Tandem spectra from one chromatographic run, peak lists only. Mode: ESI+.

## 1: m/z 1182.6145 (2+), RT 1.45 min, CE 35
# mass	height [%]
173.460	100
175.761	7
192.885	8
255.388	8
365.685	9
972.982	9
1088.883	9
1167.879	11

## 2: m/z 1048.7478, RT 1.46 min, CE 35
# mass	height [%]
101.927	45
107.136	50
129.112	52
133.085	100
139.101	57
179.924	68
203.228	81
218.046	76
218.193	68
224.215	68
256.092	92
411.019	85
418.695	82
727.008	79

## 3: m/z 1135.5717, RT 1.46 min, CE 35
# mass	height [%]
109.975	21
114.981	24
127.086	33
142.885	25
143.081	33
151.164	35
165.796	33
213.168	36
251.248	36
460.796	42
529.861	39
570.213	39
650.614	46
846.801	38
1135.568	100

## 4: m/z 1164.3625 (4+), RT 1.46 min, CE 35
# mass	height [%]
158.380	4
173.460	100
175.051	4
177.063	4
180.014	4
195.569	5
203.923	4
238.982	5
305.379	5
508.656	5
680.379	6
684.134	5
1129.224	5
1148.600	7
1159.607	9
1164.373	5

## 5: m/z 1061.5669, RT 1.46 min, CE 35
# mass	height [%]
110.071	33
116.074	28
127.087	28
127.955	25
128.127	35
129.102	46
150.981	36
155.081	43
171.076	91
195.817	33
329.401	44
426.247	100
496.979	49
499.926	43
543.542	41
844.433	45
898.788	46
980.523	44
1020.958	46
1053.081	47

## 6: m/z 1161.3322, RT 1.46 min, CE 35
# mass	height [%]
111.896	30
112.087	30
115.026	29
115.086	38
118.027	32
129.991	42
143.118	32
169.133	54
171.076	100
351.106	43
391.422	55
422.659	53
487.434	55
1069.452	54

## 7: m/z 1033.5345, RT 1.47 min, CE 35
# mass	height [%]
107.043	28
123.850	36
124.889	32
155.081	49
158.056	46
171.076	100
240.267	46
371.051	53
507.041	52
530.360	52
931.512	53
1033.543	77

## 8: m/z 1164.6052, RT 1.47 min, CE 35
# mass	height [%]
115.086	31
129.101	49
143.081	59
163.121	33
171.076	68
174.175	31
250.723	48
254.113	39
254.314	45
298.231	38
385.429	49
521.769	42
666.359	44
814.875	41
1059.629	46
1164.601	100

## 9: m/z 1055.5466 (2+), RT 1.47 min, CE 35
# mass	height [%]
165.907	6
171.076	8
173.458	100
173.467	35
179.756	6
204.358	6
226.119	7
242.113	7
245.842	7
254.894	7
274.762	6
347.528	7
517.574	7
547.069	6
568.669	7
799.024	7

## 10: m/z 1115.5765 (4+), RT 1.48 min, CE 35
# mass	height [%]
173.460	100
178.324	11
180.745	10
191.735	11
203.411	10
212.627	11
273.796	12
299.922	13
403.460	13
451.158	13
822.585	14
1059.645	15
1099.252	14
1115.585	53

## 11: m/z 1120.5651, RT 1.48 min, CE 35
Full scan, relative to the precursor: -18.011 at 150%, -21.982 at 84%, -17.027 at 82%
# mass	height [%]
127.086	35
127.159	36
129.102	38
160.943	51
171.076	70
174.787	52
223.142	59
240.099	57
364.047	58
518.559	60
554.669	55
658.496	62
665.281	55
718.828	57
834.965	60
1120.580	100

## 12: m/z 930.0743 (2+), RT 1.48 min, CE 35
# mass	height [%]
173.456	76
173.465	100
177.112	21
221.138	11
232.364	8
251.933	9
288.685	9
351.793	9
354.937	9
513.306	10
514.184	9
761.912	10
904.005	12
922.579	10
923.817	13
924.150	10
974.061	11
1180.630	16
1181.142	19
1223.060	12
1341.559	12
1661.173	11

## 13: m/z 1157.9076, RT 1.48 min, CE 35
# mass	height [%]
113.038	25
115.086	28
127.087	36
143.081	51
171.076	100
202.226	40
211.093	39
221.124	42
249.859	49
261.121	51
315.730	43
493.245	44
562.088	53
801.420	45
897.008	53
1028.482	54

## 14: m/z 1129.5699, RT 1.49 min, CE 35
# mass	height [%]
108.116	14
127.086	25
171.076	39
226.117	28
256.139	27
344.798	28
629.667	32
647.517	26
746.349	27
1036.869	27
1041.261	29
1101.382	32
1129.581	100

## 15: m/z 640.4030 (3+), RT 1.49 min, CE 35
# mass	height [%]
168.685	9
173.463	100
176.858	8
177.112	74
178.115	12
199.125	28
204.061	11
221.138	34
228.244	11
243.151	20
283.176	19
309.191	12
311.464	11
325.090	11
391.387	10
397.244	11
623.507	19
651.835	11
872.537	14
1657.030	12

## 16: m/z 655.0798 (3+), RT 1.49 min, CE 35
# mass	height [%]
155.099	9
156.401	8
163.983	7
166.585	9
170.154	9
173.458	100
173.467	35
177.112	41
184.661	9
221.138	33
222.786	10
263.847	9
265.164	9
273.569	8
295.204	10
384.751	10
733.067	11
1917.450	16

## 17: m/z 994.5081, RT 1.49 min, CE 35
# mass	height [%]
122.092	19
129.102	17
143.036	19
143.081	36
155.081	20
171.076	58
181.097	22
198.918	26
210.845	27
279.788	23
362.894	25
409.078	25
456.205	27
679.089	27
719.769	30
899.153	28
970.790	32
994.499	100

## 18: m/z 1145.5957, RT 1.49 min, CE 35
# mass	height [%]
130.018	13
133.898	14
155.082	31
171.076	37
177.015	16
182.022	18
226.117	22
248.088	16
275.103	19
390.424	19
390.991	19
597.136	22
723.379	20
1098.240	21
1121.543	21
1145.592	100

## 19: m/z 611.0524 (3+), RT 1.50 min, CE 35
# mass	height [%]
147.345	18
147.355	39
147.365	23
155.099	16
173.459	100
177.111	54
221.138	32
221.640	17
243.151	28
309.191	23
794.599	19
820.007	17
855.520	17
911.622	15
1058.861	15
1062.028	19
1079.970	17
1089.966	23
1225.744	18
1469.728	15
1471.324	16
1517.654	16

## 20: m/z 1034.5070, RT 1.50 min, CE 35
# mass	height [%]
127.086	51
146.867	50
161.177	63
171.076	100
174.891	60
222.004	55
223.275	57
231.847	60
303.972	62
364.327	65
486.354	66
817.054	63
819.122	65
859.702	74

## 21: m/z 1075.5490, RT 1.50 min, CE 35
# mass	height [%]
109.980	28
127.086	35
143.117	48
155.081	50
171.076	100
172.138	42
184.236	45
246.244	50
275.806	47
283.792	51
333.798	66
380.277	54
611.664	63
619.577	69
873.128	68
891.884	63
1066.933	61

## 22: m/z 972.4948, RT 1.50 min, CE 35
# mass	height [%]
120.081	19
127.086	21
129.102	22
136.099	14
143.082	19
144.904	17
154.020	18
155.081	17
171.076	27
254.113	22
310.281	22
655.210	24
735.098	25
877.430	26
940.004	22
972.502	100

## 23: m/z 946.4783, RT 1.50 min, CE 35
# mass	height [%]
106.062	45
133.085	71
143.080	64
159.034	63
171.076	100
176.008	73
237.726	70
292.998	86
351.984	76
359.705	81
458.364	82
740.611	85

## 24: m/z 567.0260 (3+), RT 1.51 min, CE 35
# mass	height [%]
153.482	8
163.556	11
173.463	100
175.096	11
177.112	34
185.711	11
185.785	9
190.491	9
199.125	17
221.138	22
243.151	17
275.169	11
303.398	10
340.021	10
361.714	11
863.300	15
912.734	12
1269.769	11
1470.110	12
1572.386	11
1639.849	13

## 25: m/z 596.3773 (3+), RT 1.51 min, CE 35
# mass	height [%]
173.461	100
177.112	57
199.125	24
204.714	6
210.946	7
221.138	31
225.340	6
243.151	10
274.333	7
277.879	8
283.174	9
349.313	8
403.536	9
691.772	8
782.499	10
806.905	8
858.092	8
941.076	9
975.481	8
1033.366	9
1220.550	9
1407.045	8

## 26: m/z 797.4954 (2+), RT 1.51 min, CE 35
# mass	height [%]
133.086	70
134.652	4
139.791	6
146.800	6
155.098	7
173.460	100
176.168	6
177.112	28
192.636	6
199.126	8
221.138	14
566.748	7
604.435	6
721.952	6
788.981	16
945.601	6
1048.653	11
1136.692	8
1224.749	12
1230.744	7
1303.359	7
1413.524	7

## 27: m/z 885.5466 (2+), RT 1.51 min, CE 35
# mass	height [%]
145.479	12
160.197	10
173.454	36
173.464	100
177.112	42
180.566	10
199.125	14
200.073	10
203.710	11
212.320	11
216.745	12
221.139	20
243.843	12
248.259	13
309.397	12
380.763	12
765.160	12
894.770	13

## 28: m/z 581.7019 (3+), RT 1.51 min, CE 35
# mass	height [%]
146.094	15
160.697	11
163.370	12
173.458	100
173.467	16
177.112	50
184.852	11
193.204	11
193.858	13
199.125	18
221.138	27
243.151	19
247.772	11
264.247	13
309.190	15
353.216	17
435.263	13
773.026	13
1124.526	13
1129.149	17
1597.067	15
1720.224	15

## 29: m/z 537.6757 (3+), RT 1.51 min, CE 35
# mass	height [%]
147.332	14
147.341	12
147.351	24
147.361	43
147.371	19
147.381	17
155.098	13
173.462	95
177.112	100
177.613	15
199.125	34
221.138	53
251.664	21
276.039	12
295.691	15
309.189	15
344.810	12
345.585	14
679.411	19
938.262	17
1167.488	14
1474.788	19

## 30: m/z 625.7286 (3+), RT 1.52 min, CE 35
# mass	height [%]
155.099	8
173.462	100
175.096	10
177.112	37
196.779	5
199.125	12
199.626	6
221.138	20
221.640	5
243.151	12
265.164	7
297.431	5
324.810	5
397.241	5
423.650	5
455.955	5
498.770	5
506.869	5
645.430	6
744.958	6
820.016	6
1196.853	6

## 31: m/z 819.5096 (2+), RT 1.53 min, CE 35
# mass	height [%]
155.081	16
171.076	15
173.456	89
173.466	94
175.096	27
177.112	100
219.123	19
221.138	37
229.651	23
243.152	16
265.165	24
283.174	20
309.191	17
353.218	21
810.997	19
819.513	33
1045.021	19
1092.672	17
1136.698	20
1180.714	20
1224.759	20
1268.784	18

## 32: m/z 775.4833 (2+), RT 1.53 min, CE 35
# mass	height [%]
131.070	8
133.086	100
134.089	6
146.093	6
171.076	6
173.462	44
175.096	7
177.112	51
199.125	15
221.138	24
229.651	7
243.150	6
265.164	8
283.174	6
309.191	6
353.217	9
767.471	9
775.481	7
1004.611	6
1180.720	6
1181.719	8
1312.802	7

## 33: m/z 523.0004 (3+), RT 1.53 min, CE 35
# mass	height [%]
133.086	100
146.093	9
155.099	6
168.107	5
173.459	41
175.096	6
177.112	54
199.125	22
221.138	32
221.640	7
229.651	6
239.148	6
243.151	15
265.164	10
283.174	11
309.190	10
353.218	9
397.244	7
635.387	9
723.435	6
784.489	8
1004.616	5

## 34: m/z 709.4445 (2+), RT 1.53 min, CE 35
# mass	height [%]
131.070	9
133.086	100
173.463	59
175.096	7
177.112	52
199.125	23
221.138	31
229.651	11
243.151	9
265.164	8
283.175	9
353.218	7
397.243	8
700.930	7
701.433	13
872.545	8
1075.642	7
1093.668	9
1136.696	10
1180.723	10
1181.720	7
1224.742	8

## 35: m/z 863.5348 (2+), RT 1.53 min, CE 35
# mass	height [%]
147.355	44
147.365	28
147.375	25
155.081	26
171.076	36
173.458	100
177.112	80
221.138	34
226.118	23
242.113	31
243.151	18
265.165	18
284.125	18
309.190	18
330.747	19
353.216	18
387.743	19
427.674	21
706.341	18
831.414	26
840.909	20
867.490	19

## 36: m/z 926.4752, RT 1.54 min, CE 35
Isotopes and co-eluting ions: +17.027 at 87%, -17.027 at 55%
# mass	height [%]
113.991	8
115.086	10
120.080	13
127.086	11
143.081	14
145.097	11
155.081	14
171.076	31
192.860	10
226.117	14
280.291	11
287.262	12
421.189	11
784.721	15
926.483	100

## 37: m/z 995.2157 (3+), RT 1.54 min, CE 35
# mass	height [%]
160.930	6
166.678	6
173.455	36
173.465	78
177.371	6
177.380	6
312.168	6
357.543	6
426.246	73
427.248	11
441.249	10
469.242	7
486.275	7
488.487	7
810.027	7
995.216	100
1272.179	9
1279.202	28
1279.699	27
1280.202	33
1544.779	9
1545.781	9

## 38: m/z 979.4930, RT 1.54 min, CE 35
# mass	height [%]
110.125	25
120.080	51
125.003	29
127.086	54
129.102	53
140.082	34
143.081	74
155.081	100
171.076	99
174.962	38
178.077	39
211.842	37
226.119	57
238.774	39
365.290	51
507.373	44
801.902	61
856.927	59
900.526	52
964.344	50

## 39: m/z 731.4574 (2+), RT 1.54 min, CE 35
# mass	height [%]
127.086	6
131.070	9
133.086	100
134.089	9
147.354	8
147.364	9
155.081	6
173.457	17
173.466	12
175.096	8
177.112	43
199.125	9
207.638	6
221.138	20
221.640	7
229.651	6
265.164	9
283.175	9
309.190	8
547.331	31
715.519	20
723.447	9

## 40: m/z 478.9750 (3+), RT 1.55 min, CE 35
# mass	height [%]
124.080	10
133.085	100
146.094	6
155.098	5
173.462	41
177.112	52
199.125	15
201.021	6
221.138	27
222.141	5
239.149	5
243.151	7
251.665	5
265.164	6
283.174	9
353.217	10
459.279	6
463.961	5
547.330	6
642.099	5
652.415	5
679.412	5

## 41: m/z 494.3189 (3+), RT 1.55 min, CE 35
# mass	height [%]
131.070	5
133.086	100
134.089	7
173.461	49
177.112	45
199.125	11
204.443	5
205.000	5
221.138	24
229.651	5
243.150	7
265.164	6
278.419	6
283.174	14
283.261	7
353.217	6
389.510	5
397.247	6
494.317	15
753.677	5
900.663	6
1145.667	5

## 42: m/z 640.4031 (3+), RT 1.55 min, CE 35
# mass	height [%]
155.099	5
157.388	5
159.137	5
171.076	5
173.458	100
173.468	16
177.112	28
193.762	5
198.725	5
199.125	10
221.138	26
239.359	7
239.555	6
245.033	5
265.165	7
623.507	14
870.781	6
947.057	7
1227.224	6
1498.084	7

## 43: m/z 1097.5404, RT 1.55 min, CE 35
# mass	height [%]
127.086	19
129.102	22
143.081	19
171.076	22
284.161	18
319.932	16
341.181	17
357.116	19
439.195	15
944.359	22
1097.527	100

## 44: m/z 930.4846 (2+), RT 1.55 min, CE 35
# mass	height [%]
171.076	14
173.461	45
221.138	7
226.117	7
240.133	8
242.149	8
271.576	6
328.038	6
461.259	6
581.810	6
591.136	7
673.354	8
752.373	11
780.381	7
827.612	8
915.477	9
930.482	100
945.475	6
990.515	8
1228.422	6
1248.638	7
1345.699	11

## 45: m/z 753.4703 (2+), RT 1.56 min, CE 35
# mass	height [%]
129.102	10
131.070	9
133.086	100
155.081	8
169.133	9
171.076	6
173.462	79
175.096	10
177.112	42
199.125	15
211.108	9
221.138	12
229.650	7
243.151	15
250.118	6
256.838	7
265.164	8
353.217	9
366.140	7
410.017	6
1119.662	8
1224.751	12

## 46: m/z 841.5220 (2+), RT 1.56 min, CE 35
# mass	height [%]
155.081	14
169.133	14
171.076	18
173.460	100
177.112	21
212.103	9
221.138	15
226.118	9
240.133	10
242.114	12
294.796	9
394.386	8
495.178	9
500.217	8
665.005	8
679.411	9
776.422	8
803.737	8
809.407	10
832.406	9
1109.615	9
1589.455	9

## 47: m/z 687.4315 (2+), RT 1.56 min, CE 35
# mass	height [%]
124.080	8
127.086	8
131.070	7
133.086	100
134.089	8
173.463	70
177.112	33
199.125	16
221.138	27
243.151	10
283.175	9
309.191	8
353.216	17
424.267	8
503.306	15
626.630	7
645.569	8
669.177	7
679.422	8
1030.607	7
1092.663	9
1301.597	8

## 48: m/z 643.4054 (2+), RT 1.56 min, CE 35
# mass	height [%]
117.091	9
131.070	7
133.085	100
134.089	8
173.457	36
173.467	13
177.112	48
199.125	17
221.138	27
243.150	13
263.553	7
309.191	9
353.216	12
371.231	7
459.279	24
627.464	15
634.893	7
960.593	12
987.600	8
1004.624	11
1048.649	7
1049.641	10

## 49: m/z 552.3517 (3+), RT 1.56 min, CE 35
# mass	height [%]
146.093	12
147.338	12
147.357	29
147.367	16
147.377	13
169.133	14
173.460	73
175.096	18
177.112	100
199.125	36
221.138	73
243.151	23
309.191	21
353.217	13
397.243	17
723.434	14
740.460	14
784.486	12
828.511	13
855.509	13
1047.619	11
1290.952	12

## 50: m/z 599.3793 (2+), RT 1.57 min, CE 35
# mass	height [%]
124.080	7
131.070	8
133.085	100
169.133	6
173.463	52
175.096	6
177.112	55
199.124	15
221.138	31
227.987	6
229.651	8
243.151	15
254.078	6
265.163	7
332.130	6
367.159	6
451.937	6
582.351	8
828.513	10
872.539	11
916.566	9
960.590	9

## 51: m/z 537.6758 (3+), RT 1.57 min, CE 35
# mass	height [%]
146.093	10
155.099	8
173.459	74
175.096	11
177.112	100
199.125	40
199.626	10
207.638	13
221.138	75
226.119	10
229.652	13
243.151	12
283.175	15
345.216	8
346.276	8
353.217	12
397.244	16
424.400	8
459.275	8
521.949	7
828.509	9
887.499	8

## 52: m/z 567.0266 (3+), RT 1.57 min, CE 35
# mass	height [%]
155.080	9
169.133	24
173.458	100
173.467	32
177.112	56
177.787	9
198.688	8
199.125	19
221.138	48
243.151	17
353.215	17
365.523	11
393.247	9
397.242	11
473.004	10
537.572	9
753.469	10
784.056	11
852.456	12
935.503	18
936.510	14
1095.837	12

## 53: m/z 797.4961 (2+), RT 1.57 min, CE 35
# mass	height [%]
133.086	82
155.081	17
169.134	11
171.076	12
173.459	100
173.468	21
177.112	39
214.038	10
220.662	12
221.138	21
226.118	10
242.114	13
282.145	15
288.383	11
353.217	12
462.218	10
463.083	11
549.158	11
669.878	12
685.498	10
1065.962	12
1308.201	12

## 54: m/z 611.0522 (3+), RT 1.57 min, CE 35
# mass	height [%]
147.342	23
147.352	30
147.362	39
147.372	25
169.134	18
171.076	22
173.460	100
177.112	76
190.842	17
199.125	40
221.138	31
228.134	17
242.149	28
252.808	15
283.175	16
352.583	15
789.757	17
872.543	22
903.935	21
984.668	16
1091.559	17
1826.364	17

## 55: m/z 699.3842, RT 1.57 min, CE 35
# mass	height [%]
86.060	57
86.097	60
115.087	22
127.087	27
129.103	37
143.082	34
155.082	45
159.128	23
169.135	31
171.077	25
173.191	22
174.135	25
175.132	24
188.162	22
197.129	22
197.191	21
226.756	22
242.114	29
332.848	30
635.325	23
699.375	100

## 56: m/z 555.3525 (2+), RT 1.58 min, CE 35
# mass	height [%]
129.102	11
133.086	100
141.008	7
173.460	84
174.067	7
177.112	57
177.613	9
199.125	24
221.138	52
270.278	9
317.561	9
335.850	8
347.144	9
369.002	9
470.150	9
507.056	10
530.265	9
538.327	22
546.837	9
872.542	10
1026.903	11
1059.400	8

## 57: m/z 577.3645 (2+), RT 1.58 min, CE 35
# mass	height [%]
107.224	9
113.243	9
126.100	9
131.069	10
133.086	87
173.458	100
177.112	32
193.338	10
199.125	14
205.948	11
219.384	13
221.137	33
223.760	11
303.410	13
316.931	15
406.372	11
555.858	12
669.771	15
693.450	14
706.935	14

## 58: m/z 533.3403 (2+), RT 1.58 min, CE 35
# mass	height [%]
124.080	8
129.102	7
133.086	100
155.099	7
173.461	77
175.096	8
177.112	52
199.125	19
221.138	25
242.149	7
243.151	7
265.163	8
306.857	6
353.216	11
379.209	7
483.386	7
516.318	11
516.361	14
723.435	8
784.488	9
828.509	8
884.144	7

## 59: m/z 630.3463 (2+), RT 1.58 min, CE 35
# mass	height [%]
127.086	15
133.086	6
141.102	6
155.081	16
169.133	15
173.461	62
226.118	18
226.154	5
247.711	5
254.150	6
282.144	5
325.186	5
394.211	5
508.255	5
546.302	8
585.310	9
630.346	100
655.259	6
810.462	5
838.445	8
878.489	6
935.506	6

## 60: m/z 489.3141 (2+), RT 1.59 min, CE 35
# mass	height [%]
97.028	15
127.086	20
133.085	100
145.049	44
147.352	17
147.361	28
147.371	14
155.081	21
163.060	48
169.133	51
173.461	77
177.112	45
197.128	26
221.139	16
254.149	21
283.175	18
328.282	14
472.335	17
555.333	15
780.445	21
781.434	46
782.431	16

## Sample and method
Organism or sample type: Homo sapiens
Instrument: Obitrap ID-X Tribrid
Clinical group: deceased body donor
Material: tibial bone
Decomposition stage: Fresh
Time: 2-10 days (fresh, pre-placement)
Method: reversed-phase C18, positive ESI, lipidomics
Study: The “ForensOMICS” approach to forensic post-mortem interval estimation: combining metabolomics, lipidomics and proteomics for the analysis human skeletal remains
